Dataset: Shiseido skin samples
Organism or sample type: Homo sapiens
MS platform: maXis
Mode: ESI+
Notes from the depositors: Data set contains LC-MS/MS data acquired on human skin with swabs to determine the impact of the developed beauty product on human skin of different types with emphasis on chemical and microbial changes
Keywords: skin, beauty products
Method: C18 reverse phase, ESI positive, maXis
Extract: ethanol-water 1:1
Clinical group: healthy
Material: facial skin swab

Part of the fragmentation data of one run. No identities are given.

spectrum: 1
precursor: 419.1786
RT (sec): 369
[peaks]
(222.9748,7)
(224.9733,4)
(240.9814,5)
(258.9953,4)
(276.9995,5)
(278.0335,2)
(287.1894,2)
(289.2252,2)
(295.0113,3)
(320.8905,2)
(329.8911,3)
(341.2632,7)
(358.1385,2)
(360.8841,2)
(365.1421,21)
(365.3968,3)
(370.6931,2)
(379.2024,4)
(383.1596,12)
(384.1553,5)
(385.1506,3)
(401.1636,19)
(401.4468,3)
(402.1652,4)
(402.1931,3)
(403.1991,2)
(410.1669,4)
(419.1777,100)

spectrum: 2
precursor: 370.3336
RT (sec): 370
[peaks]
(118.0913,24)
(131.1112,25)
(160.9203,19)
(262.9211,15)
(263.1584,13)
(270.1846,22)
(271.8526,20)
(271.9229,22)
(290.8928,19)
(291.9037,11)
(296.8656,19)
(297.8961,17)
(310.2795,13)
(315.1252,14)
(316.8612,14)
(323.3143,28)
(324.2285,21)
(326.9161,18)
(330.2055,21)
(333.1340,14)
(345.2113,37)
(347.0385,18)
(348.0249,19)
(351.1459,11)
(351.8715,19)
(352.1528,22)
(368.3719,28)
(370.3297,100)

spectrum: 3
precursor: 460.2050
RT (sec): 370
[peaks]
(85.0473,12)
(209.0680,16)
(222.9767,14)
(258.9963,12)
(272.8786,20)
(286.8648,13)
(321.0311,12)
(358.0413,12)
(361.8553,12)
(365.1543,20)
(368.3040,16)
(378.0659,12)
(381.3415,23)
(383.1548,14)
(384.1175,13)
(401.1676,33)
(402.1788,20)
(415.0034,12)
(419.1751,63)
(421.1677,16)
(422.1768,14)
(424.1733,21)
(437.1881,100)
(438.1632,12)
(439.1959,13)
(440.3696,13)
(442.1891,72)
(460.2070,68)

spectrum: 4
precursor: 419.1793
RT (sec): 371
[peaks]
(209.0172,2)
(222.9766,7)
(227.9786,3)
(240.9817,3)
(277.0047,3)
(279.0138,3)
(283.0321,2)
(289.0131,4)
(294.6846,3)
(301.1871,2)
(302.8922,3)
(309.2745,3)
(320.8461,3)
(340.1325,3)
(341.2697,6)
(365.1443,21)
(366.1547,3)
(383.1528,19)
(384.1627,3)
(385.1660,4)
(401.1733,21)
(402.1669,9)
(402.3946,3)
(403.1693,2)
(403.7439,3)
(408.1546,2)
(410.3760,3)
(419.1782,100)

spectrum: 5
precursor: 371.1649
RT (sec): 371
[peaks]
(136.9191,19)
(138.9251,8)
(154.9389,10)
(177.0139,7)
(190.9535,28)
(254.1449,14)
(261.2134,5)
(268.2648,12)
(271.9175,14)
(273.2271,6)
(276.9254,7)
(283.2603,7)
(296.2859,9)
(297.3046,13)
(309.3452,8)
(319.2879,6)
(330.9044,11)
(331.1821,8)
(351.1884,8)
(351.8769,8)
(352.1544,5)
(353.1765,8)
(361.8555,7)
(365.1504,6)
(369.1566,48)
(369.3778,19)
(371.1615,100)

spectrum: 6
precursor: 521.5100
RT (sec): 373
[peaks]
(250.9420,16)
(274.8950,22)
(283.8956,17)
(313.8811,24)
(314.0005,24)
(367.8738,14)
(381.2843,16)
(395.4790,24)
(403.8775,21)
(433.9415,14)
(471.2425,17)
(481.2017,18)
(482.7906,21)
(484.9368,28)
(489.9152,16)
(493.8152,20)
(498.4906,62)
(498.9816,37)
(505.0872,26)
(506.8195,19)
(507.0094,21)
(507.5007,100)
(508.0102,32)
(511.4650,18)
(512.0854,20)
(516.5280,19)
(519.3263,36)
(519.8402,36)

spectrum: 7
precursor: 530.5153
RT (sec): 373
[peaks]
(231.8965,46)
(234.9457,31)
(262.9122,42)
(279.1861,32)
(296.2904,62)
(305.1777,38)
(308.9127,40)
(326.1797,33)
(341.1926,31)
(348.7664,33)
(358.8983,62)
(367.1675,39)
(446.4086,53)
(464.4169,33)
(469.0201,38)
(488.8018,31)
(492.7862,31)
(496.9350,35)
(498.4968,88)
(507.5085,100)
(508.7131,34)
(509.8096,55)
(511.4898,47)
(511.9223,46)
(513.1099,32)
(520.5085,39)
(521.4915,50)
(528.3479,35)

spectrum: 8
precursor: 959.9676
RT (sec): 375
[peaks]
(188.9208,3)
(229.0553,2)
(549.3365,8)
(596.2828,7)
(608.7314,8)
(673.1627,5)
(679.2077,11)
(706.8535,5)
(711.3058,9)
(741.6984,12)
(752.1996,10)
(756.8663,6)
(768.0202,15)
(781.7686,13)
(786.6978,4)
(792.1707,9)
(807.6554,7)
(874.7435,4)
(876.6268,6)
(886.8679,5)
(892.6306,10)
(923.5021,6)
(933.2781,2)
(934.2958,9)
(938.9686,7)
(945.6217,8)
(958.0063,5)
(959.9681,100)

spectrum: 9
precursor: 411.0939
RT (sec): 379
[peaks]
(305.1943,24)
(309.1711,19)
(311.8462,27)
(321.8850,45)
(322.3144,43)
(324.3132,26)
(325.1426,9)
(336.8170,13)
(354.0925,7)
(354.8653,26)
(355.8703,14)
(361.1997,32)
(362.3743,43)
(365.1450,25)
(365.8430,19)
(369.3796,28)
(370.0628,35)
(372.8790,31)
(383.8758,29)
(385.3159,9)
(388.8994,66)
(389.8264,26)
(389.8570,34)
(390.8871,19)
(400.7972,13)
(408.6700,37)
(408.7783,9)
(411.0936,100)

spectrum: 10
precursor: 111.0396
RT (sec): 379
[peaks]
(79.0198,24)
(88.0239,85)
(91.0238,16)
(97.0300,100)
(97.0964,2)
(100.0340,49)
(101.0702,5)

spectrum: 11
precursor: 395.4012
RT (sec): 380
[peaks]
(135.1218,25)
(227.1422,12)
(247.0862,15)
(250.9375,18)
(263.0845,13)
(275.1379,29)
(298.3365,25)
(306.3255,28)
(315.1756,28)
(315.6709,4)
(322.3032,55)
(322.3707,17)
(323.8093,7)
(327.1539,10)
(340.8520,17)
(356.8553,30)
(361.1599,19)
(365.1268,27)
(367.4218,5)
(368.8341,12)
(368.8651,17)
(369.3650,24)
(377.0084,19)
(378.3049,10)
(385.0152,18)
(393.0443,19)
(393.2031,5)
(395.4026,100)

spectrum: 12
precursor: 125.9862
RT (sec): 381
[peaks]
(84.9600,100)
(115.5012,23)

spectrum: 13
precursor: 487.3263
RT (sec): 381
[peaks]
(133.0836,25)
(216.9413,24)
(232.1349,50)
(233.0627,23)
(236.8907,44)
(251.0772,32)
(254.8701,37)
(266.1145,25)
(271.9265,25)
(289.1565,26)
(298.2003,24)
(306.8351,29)
(310.9159,78)
(323.3676,31)
(339.8442,22)
(347.8722,23)
(349.2870,22)
(383.6971,27)
(385.1566,27)
(423.3531,28)
(425.3082,26)
(427.8119,25)
(430.2097,29)
(437.8440,35)
(446.4668,25)
(459.3151,39)
(465.2846,36)
(487.3224,100)

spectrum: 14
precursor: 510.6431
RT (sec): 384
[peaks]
(98.9792,19)
(103.0771,20)
(133.0902,49)
(150.9715,25)
(189.0394,21)
(208.0533,22)
(223.0992,19)
(249.1168,20)
(251.0851,21)
(257.2433,26)
(263.8782,21)
(298.1689,20)
(377.2098,33)
(445.2737,20)
(451.4919,34)
(472.9431,21)
(480.4895,25)
(488.9734,21)
(498.4904,32)
(501.2880,20)
(507.5058,33)
(508.0019,29)
(508.4902,19)
(508.9716,100)

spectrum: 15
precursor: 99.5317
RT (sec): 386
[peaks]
(79.0177,100)
(80.9935,22)
(88.0273,51)
(89.0229,26)
(97.0271,25)

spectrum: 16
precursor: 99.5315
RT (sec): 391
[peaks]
(79.0165,50)
(81.0874,6)
(88.0241,100)

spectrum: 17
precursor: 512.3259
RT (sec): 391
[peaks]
(145.1024,6)
(150.9646,5)
(161.1169,5)
(177.1087,6)
(196.0733,5)
(233.0703,10)
(251.0797,5)
(262.1212,5)
(277.1003,4)
(322.8770,5)
(330.8804,4)
(384.0396,5)
(390.3959,8)
(432.7585,8)
(451.4892,7)
(451.9860,6)
(455.2738,6)
(486.7563,6)
(498.4890,9)
(501.8289,5)
(503.1542,8)
(507.4935,11)
(508.0141,6)
(509.3147,18)
(509.4964,7)
(509.8141,18)
(510.3039,5)
(512.3266,100)

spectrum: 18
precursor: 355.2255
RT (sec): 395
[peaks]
(177.1110,1)
(183.0850,3)
(189.0444,3)
(207.0540,4)
(227.1034,3)
(229.1520,1)
(233.0691,5)
(233.1151,1)
(240.1079,2)
(249.1112,1)
(251.0818,6)
(262.1239,1)
(267.1739,2)
(271.1233,2)
(277.0929,7)
(289.6823,1)
(303.1206,1)
(305.9346,1)
(311.1913,2)
(321.1212,2)
(330.1693,1)
(331.3040,1)
(333.2108,6)
(333.7163,2)
(344.9057,1)
(347.1367,2)
(353.2795,1)
(355.2249,100)

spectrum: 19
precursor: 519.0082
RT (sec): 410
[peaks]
(89.0601,22)
(189.0493,14)
(207.0518,18)
(246.9373,20)
(272.9406,20)
(291.9411,13)
(297.1752,17)
(311.2934,16)
(317.0933,17)
(321.8350,18)
(338.8556,20)
(344.3672,15)
(434.9149,15)
(453.2383,13)
(459.2893,13)
(470.3326,16)
(478.7573,13)
(480.9834,18)
(482.3112,18)
(492.4513,14)
(498.4977,47)
(501.3292,14)
(502.3033,15)
(507.5018,51)
(508.0004,17)
(509.9078,16)
(514.4631,16)
(517.3692,100)

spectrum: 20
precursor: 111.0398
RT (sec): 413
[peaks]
(90.5274,19)
(99.5321,100)

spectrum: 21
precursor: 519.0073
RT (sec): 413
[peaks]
(203.0741,22)
(228.9048,17)
(233.0704,21)
(248.1046,21)
(263.9112,19)
(264.9359,16)
(277.0977,27)
(292.1562,14)
(297.1699,16)
(324.1896,20)
(332.2109,19)
(366.1639,14)
(366.8578,16)
(372.8756,22)
(396.4678,17)
(419.2187,13)
(433.9416,14)
(438.3451,15)
(447.8700,14)
(459.6791,19)
(460.3216,22)
(497.2604,17)
(498.4942,47)
(500.7870,15)
(507.5019,100)
(507.9929,24)
(516.3704,16)
(517.3685,82)

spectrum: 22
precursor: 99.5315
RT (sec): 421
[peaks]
(79.0176,43)
(88.0233,52)
(97.0280,100)
(97.0931,10)

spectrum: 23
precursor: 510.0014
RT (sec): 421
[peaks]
(133.0886,32)
(175.0755,26)
(189.0447,21)
(196.0861,27)
(202.0878,26)
(207.0509,20)
(230.1251,24)
(239.1388,25)
(243.9384,26)
(251.0820,23)
(254.9635,21)
(265.1607,28)
(269.2472,19)
(311.3016,20)
(312.1917,21)
(316.7350,39)
(320.8683,32)
(339.9406,26)
(377.8932,22)
(397.2773,20)
(491.3233,26)
(494.3038,32)
(498.4800,27)
(498.6692,24)
(507.4985,100)
(507.8337,48)
(508.0086,55)
(508.3010,22)

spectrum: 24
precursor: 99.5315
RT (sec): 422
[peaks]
(79.0194,56)
(82.0198,28)
(88.0266,100)
(88.1068,6)
(97.0278,85)

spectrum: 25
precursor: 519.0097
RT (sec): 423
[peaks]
(233.0766,44)
(275.2010,19)
(282.2761,23)
(299.2220,20)
(308.3428,24)
(320.9151,19)
(323.8921,24)
(351.2324,26)
(371.1635,19)
(389.2458,19)
(451.5083,25)
(453.2592,21)
(471.3063,24)
(489.2942,32)
(493.1454,28)
(498.3399,18)
(498.4828,38)
(498.9879,29)
(500.8026,20)
(500.8445,25)
(502.8091,25)
(505.7949,29)
(507.4976,100)
(513.2675,24)
(516.4913,37)
(517.0568,32)
(517.2843,24)
(517.3682,23)

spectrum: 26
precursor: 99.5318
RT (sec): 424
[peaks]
(79.0193,22)
(82.0138,17)
(84.0758,28)
(88.0240,97)
(97.0291,100)

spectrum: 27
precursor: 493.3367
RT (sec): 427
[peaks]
(98.9750,31)
(100.1252,28)
(117.0571,29)
(125.1478,31)
(133.0781,31)
(177.1168,35)
(189.0480,30)
(195.1207,41)
(210.1192,30)
(232.9439,49)
(251.0844,25)
(268.8706,28)
(276.0960,25)
(277.2407,24)
(298.1652,43)
(311.3079,24)
(360.3698,35)
(377.2213,29)
(390.8132,40)
(401.3261,36)
(413.3256,100)
(433.3081,28)
(437.3292,34)
(448.2294,36)
(468.2878,64)
(468.8221,38)
(469.2864,24)
(470.2830,35)

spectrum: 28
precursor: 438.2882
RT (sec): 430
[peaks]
(168.1026,7)
(177.1180,5)
(189.0464,16)
(230.8736,4)
(237.2117,5)
(252.9467,4)
(277.0954,4)
(283.1825,4)
(289.9284,7)
(330.1936,6)
(331.1606,4)
(337.1599,7)
(337.7769,4)
(349.8994,6)
(354.8241,6)
(365.1617,5)
(382.3424,5)
(386.1668,6)
(397.2534,4)
(405.1212,4)
(413.2607,5)
(418.8601,4)
(425.2316,11)
(426.4470,5)
(435.2774,11)
(435.7790,21)
(436.2801,16)
(438.2910,100)

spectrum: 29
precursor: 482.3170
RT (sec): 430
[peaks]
(89.0671,32)
(117.1001,30)
(152.0452,43)
(185.1534,58)
(189.0453,35)
(222.1243,59)
(241.9431,55)
(247.8785,41)
(271.9262,55)
(277.1005,38)
(316.9225,46)
(327.3074,29)
(333.3247,27)
(368.1114,44)
(371.2851,39)
(374.7159,43)
(378.2942,41)
(387.2631,35)
(388.8407,42)
(404.8608,37)
(450.2574,39)
(457.9079,44)
(460.2819,43)
(463.2196,28)
(480.0404,45)
(480.3135,40)
(480.8033,29)
(482.3170,100)

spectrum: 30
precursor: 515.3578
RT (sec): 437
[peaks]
(133.0851,2)
(169.0052,3)
(185.0488,3)
(199.1348,2)
(244.9017,3)
(276.1152,2)
(281.1987,5)
(306.3204,1)
(316.9507,2)
(319.1303,3)
(335.3330,2)
(366.8651,3)
(424.8268,2)
(442.2971,3)
(455.3158,2)
(456.9418,1)
(457.3403,8)
(458.3567,4)
(462.7761,2)
(472.7665,2)
(482.3009,3)
(498.9469,4)
(503.8145,3)
(507.4918,7)
(513.7202,1)
(513.8151,3)
(515.3570,100)

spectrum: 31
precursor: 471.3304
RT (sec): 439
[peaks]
(223.2095,1)
(234.0660,1)
(245.0761,4)
(309.2770,5)
(312.2982,4)
(319.0099,4)
(345.2849,6)
(349.8176,6)
(363.3011,4)
(381.8806,5)
(413.3144,3)
(421.2772,4)
(428.9792,4)
(444.4777,3)
(446.8575,3)
(448.8232,4)
(449.2590,3)
(450.8763,3)
(468.0688,2)
(468.8330,4)
(469.3073,4)
(469.4131,4)
(471.3324,100)

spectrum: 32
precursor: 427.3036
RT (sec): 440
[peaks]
(129.9776,2)
(266.1862,10)
(305.8779,15)
(311.9117,2)
(314.3752,15)
(314.8801,20)
(324.2148,18)
(328.8876,14)
(345.2276,24)
(345.2704,9)
(346.8218,10)
(357.8741,9)
(360.8465,12)
(361.8505,13)
(378.8644,15)
(387.1903,3)
(398.2630,10)
(405.7504,15)
(425.2874,39)
(425.3608,9)
(425.4552,9)
(427.3100,100)

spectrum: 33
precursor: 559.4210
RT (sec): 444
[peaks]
(173.1153,4)
(241.2458,4)
(246.0342,2)
(277.1075,3)
(308.9180,3)
(321.1183,4)
(344.2560,5)
(363.1516,3)
(368.3411,3)
(374.8093,3)
(377.2237,3)
(404.0611,3)
(437.2345,3)
(461.2163,4)
(472.8103,2)
(479.3349,2)
(481.2643,3)
(501.3425,5)
(503.3050,2)
(504.9902,3)
(518.5529,3)
(523.7145,4)
(537.8060,4)
(545.0994,4)
(556.2773,3)
(556.4647,2)
(557.1957,5)
(559.4167,100)

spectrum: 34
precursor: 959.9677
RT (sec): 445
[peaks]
(271.0865,7)
(361.0958,7)
(419.2584,8)
(423.3242,11)
(459.2055,8)
(494.4118,9)
(520.2413,8)
(533.9808,6)
(543.2262,10)
(592.7385,7)
(600.2930,6)
(612.3079,6)
(619.3854,6)
(722.1795,6)
(738.1778,9)
(781.6898,6)
(836.8310,10)
(850.6186,6)
(865.5907,6)
(885.5896,6)
(887.6101,9)
(908.9561,6)
(914.5430,8)
(918.0475,8)
(924.5507,7)
(950.6633,6)
(958.0234,6)
(959.9691,100)

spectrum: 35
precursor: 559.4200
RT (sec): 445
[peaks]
(181.1187,3)
(182.0695,5)
(272.8992,4)
(277.0895,4)
(288.9169,3)
(288.9400,2)
(303.1595,4)
(310.1617,3)
(315.1601,6)
(329.2962,4)
(390.2204,3)
(400.3591,4)
(425.2231,2)
(427.2565,2)
(451.2440,3)
(480.7909,4)
(498.9925,3)
(528.6265,5)
(531.2095,4)
(532.7834,3)
(539.8084,5)
(541.9711,4)
(542.2900,2)
(556.3918,5)
(557.3195,4)
(557.3528,3)
(557.3918,3)
(559.4202,100)

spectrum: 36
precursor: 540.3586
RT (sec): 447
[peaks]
(90.0642,26)
(133.0889,22)
(177.1114,55)
(188.1004,30)
(236.8688,23)
(237.1450,21)
(300.2599,24)
(307.8577,29)
(309.2831,44)
(322.8703,16)
(329.3107,15)
(341.8508,18)
(350.8689,28)
(374.8384,28)
(408.8296,21)
(427.3073,25)
(440.7371,35)
(444.8290,21)
(459.2812,20)
(464.7318,23)
(494.7740,27)
(500.1756,19)
(507.4981,16)
(520.8256,18)
(536.0342,13)
(538.3344,60)
(538.3857,27)
(540.3559,100)

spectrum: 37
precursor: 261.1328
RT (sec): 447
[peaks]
(179.1812,13)
(191.0059,7)
(202.8913,11)
(205.8970,11)
(220.8960,6)
(238.9244,19)
(239.1563,9)
(259.1193,8)
(261.1324,100)

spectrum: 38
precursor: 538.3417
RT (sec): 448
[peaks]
(133.0847,17)
(243.1199,11)
(251.0731,20)
(290.1780,15)
(305.1538,16)
(309.2520,15)
(309.2819,26)
(311.2919,24)
(352.3485,13)
(369.8669,12)
(435.1962,15)
(435.2383,15)
(447.8179,23)
(460.2511,12)
(467.2914,12)
(474.8033,5)
(503.1545,6)
(505.3872,15)
(508.0357,14)
(527.3542,20)
(530.4682,26)
(538.3462,100)

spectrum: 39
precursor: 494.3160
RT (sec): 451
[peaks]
(89.0600,26)
(109.0947,12)
(249.1711,9)
(284.0581,11)
(285.8199,5)
(289.1105,13)
(309.2764,31)
(310.2898,17)
(311.2816,8)
(329.3051,10)
(363.3445,18)
(397.2377,11)
(399.8553,3)
(400.0254,6)
(400.3459,16)
(415.8442,11)
(421.2408,18)
(429.1125,5)
(433.3276,12)
(446.8708,10)
(452.2309,3)
(458.7923,9)
(481.2539,13)
(492.3067,12)
(492.8052,14)
(494.3149,100)

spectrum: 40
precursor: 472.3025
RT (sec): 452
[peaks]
(89.0657,19)
(165.0903,17)
(229.1944,18)
(273.2650,12)
(303.1192,4)
(307.1191,12)
(309.2758,9)
(328.1749,17)
(337.1017,11)
(373.7968,12)
(384.7418,5)
(393.2063,12)
(446.8341,12)
(459.7671,23)
(463.8347,12)
(469.7886,20)
(470.2997,29)
(470.4051,5)
(472.3095,100)

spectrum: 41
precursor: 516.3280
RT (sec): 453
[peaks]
(109.1064,51)
(119.8893,13)
(131.0707,28)
(252.1387,33)
(257.2449,80)
(271.0890,44)
(292.9013,100)
(303.8321,53)
(342.9705,51)
(346.2197,58)
(377.8232,34)
(382.8508,21)
(393.3541,52)
(402.8236,51)
(410.3376,40)
(422.8257,33)
(425.7865,38)
(427.8726,58)
(485.8175,36)
(490.7745,26)
(492.2202,43)
(492.7494,14)
(498.4105,35)
(507.5084,43)

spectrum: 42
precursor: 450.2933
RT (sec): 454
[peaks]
(248.9408,56)
(272.2680,57)
(283.2066,40)
(286.3290,64)
(305.7062,77)
(310.8381,89)
(407.2335,42)
(407.3828,100)
(416.2892,41)
(430.8499,33)
(432.8453,50)
(432.8741,44)
(447.7935,77)
(448.3531,83)

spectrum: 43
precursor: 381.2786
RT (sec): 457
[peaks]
(95.9839,2)
(140.8982,13)
(184.9002,2)
(205.0883,9)
(240.9140,5)
(251.0803,6)
(279.0500,14)
(313.2059,6)
(321.2187,5)
(335.8801,2)
(346.0162,10)
(358.7920,4)
(363.1791,2)
(363.3009,5)
(379.3153,6)
(381.2770,100)

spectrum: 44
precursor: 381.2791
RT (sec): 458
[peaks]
(152.0584,10)
(158.9941,15)
(200.1221,14)
(207.0609,13)
(233.0703,11)
(249.1050,12)
(251.0763,9)
(282.8746,12)
(312.2747,11)
(333.2055,9)
(363.2949,4)
(379.2769,12)
(381.2757,100)

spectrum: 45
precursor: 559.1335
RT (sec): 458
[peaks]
(133.0864,11)
(136.1310,3)
(203.1191,14)
(230.1487,16)
(370.2888,16)
(400.8748,9)
(435.1858,11)
(453.7232,14)
(514.8287,6)
(540.3397,13)
(542.7387,2)
(559.1317,100)

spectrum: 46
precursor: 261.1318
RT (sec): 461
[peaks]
(190.8713,6)
(192.0847,1)
(199.0321,10)
(203.9206,12)
(221.9043,7)
(223.9316,15)
(243.9207,22)
(253.0772,9)
(261.1320,100)

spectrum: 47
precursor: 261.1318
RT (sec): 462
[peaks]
(191.9243,7)
(197.8486,2)
(238.9188,11)
(261.1296,100)

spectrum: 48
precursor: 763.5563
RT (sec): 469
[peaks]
(103.0568,1)
(263.1236,5)
(286.2782,3)
(307.1484,2)
(311.2885,4)
(329.8174,1)
(338.8765,3)
(387.0971,1)
(402.7621,1)
(459.3654,2)
(469.2535,1)
(569.6968,3)
(583.7891,2)
(591.3541,2)
(593.7076,2)
(620.8710,2)
(668.8620,3)
(701.3790,2)
(713.1658,3)
(721.0195,2)
(726.7056,3)
(728.4260,2)
(750.4964,5)
(760.9899,3)
(763.5571,100)

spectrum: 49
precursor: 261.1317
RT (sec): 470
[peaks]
(97.9970,6)
(105.9904,2)
(111.1199,9)
(149.0091,11)
(226.9113,4)
(230.9370,9)
(239.9176,8)
(261.1327,100)

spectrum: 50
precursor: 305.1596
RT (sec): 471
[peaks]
(91.0359,3)
(278.9543,3)
(286.2813,9)
(305.1581,100)

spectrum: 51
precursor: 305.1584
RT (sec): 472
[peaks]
(172.2140,2)
(269.8759,10)
(305.1548,100)
